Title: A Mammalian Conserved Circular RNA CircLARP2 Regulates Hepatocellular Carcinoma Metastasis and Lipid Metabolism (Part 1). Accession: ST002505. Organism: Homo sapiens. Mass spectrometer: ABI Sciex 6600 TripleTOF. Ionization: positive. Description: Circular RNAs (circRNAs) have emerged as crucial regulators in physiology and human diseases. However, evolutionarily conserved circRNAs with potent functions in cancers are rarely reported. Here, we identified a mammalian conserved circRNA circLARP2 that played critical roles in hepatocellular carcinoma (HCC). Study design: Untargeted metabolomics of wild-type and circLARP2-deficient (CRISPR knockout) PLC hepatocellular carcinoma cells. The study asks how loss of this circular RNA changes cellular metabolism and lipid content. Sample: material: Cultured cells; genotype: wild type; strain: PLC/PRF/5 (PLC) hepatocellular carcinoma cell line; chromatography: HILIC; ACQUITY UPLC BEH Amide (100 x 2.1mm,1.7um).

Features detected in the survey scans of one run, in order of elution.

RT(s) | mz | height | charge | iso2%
48 | 210.0790 | 1.5e6 | - | -
49 | 298.0961 | 1.5e7 | 1 | -
49 | 210.1331 | 9.7e6 | - | -
49 | 256.8202 | 2.5e6 | - | -
49 | 282.1191 | 1.6e6 | - | -
49 | 242.0993 | 1.5e6 | - | -
49 | 244.0786 | 1.5e7 | 1 | -
49 | 218.1382 | 4.9e6 | - | -
49 | 230.1242 | 4.8e6 | - | -
49 | 206.8935 | 2.1e6 | - | -
49 | 285.1046 | 1.4e6 | - | -
50 | 226.0445 | 1.5e7 | 1 | -
50 | 216.9222 | 9.9e6 | - | -
50 | 265.1112 | 9.8e6 | 1 | -
50 | 232.1150 | 8.6e6 | - | -
50 | 223.1412 | 7.1e6 | - | -
50 | 205.0967 | 7.0e6 | 1 | -
50 | 232.1538 | 6.1e6 | - | -
50 | 218.9192 | 3.2e6 | - | -
50 | 246.1695 | 1.9e6 | - | -
50 | 262.0904 | 1.5e6 | - | -
51 | 210.0496 | 1.4e7 | 1 | -
51 | 280.0914 | 1.4e7 | - | -
51 | 249.0605 | 1.2e7 | 1 | -
51 | 258.1095 | 9.8e6 | 1 | -
51 | 242.9249 | 8.0e6 | - | -
51 | 312.0398 | 7.5e6 | - | -
51 | 285.0938 | 6.0e6 | - | -
51 | 316.2111 | 4.4e6 | 1 | -
51 | 206.0395 | 3.8e6 | - | -
51 | 430.9126 | 3.2e6 | - | -
51 | 362.9254 | 3.1e6 | - | -
51 | 346.0244 | 3.0e6 | - | -
51 | 232.8961 | 2.9e6 | - | -
51 | 294.9382 | 2.7e6 | - | -
51 | 239.1151 | 2.7e6 | - | -
51 | 311.0082 | 2.3e6 | - | -
51 | 362.0189 | 2.3e6 | - | -
51 | 242.0183 | 2.1e6 | - | -
51 | 420.8836 | 2.0e6 | - | -
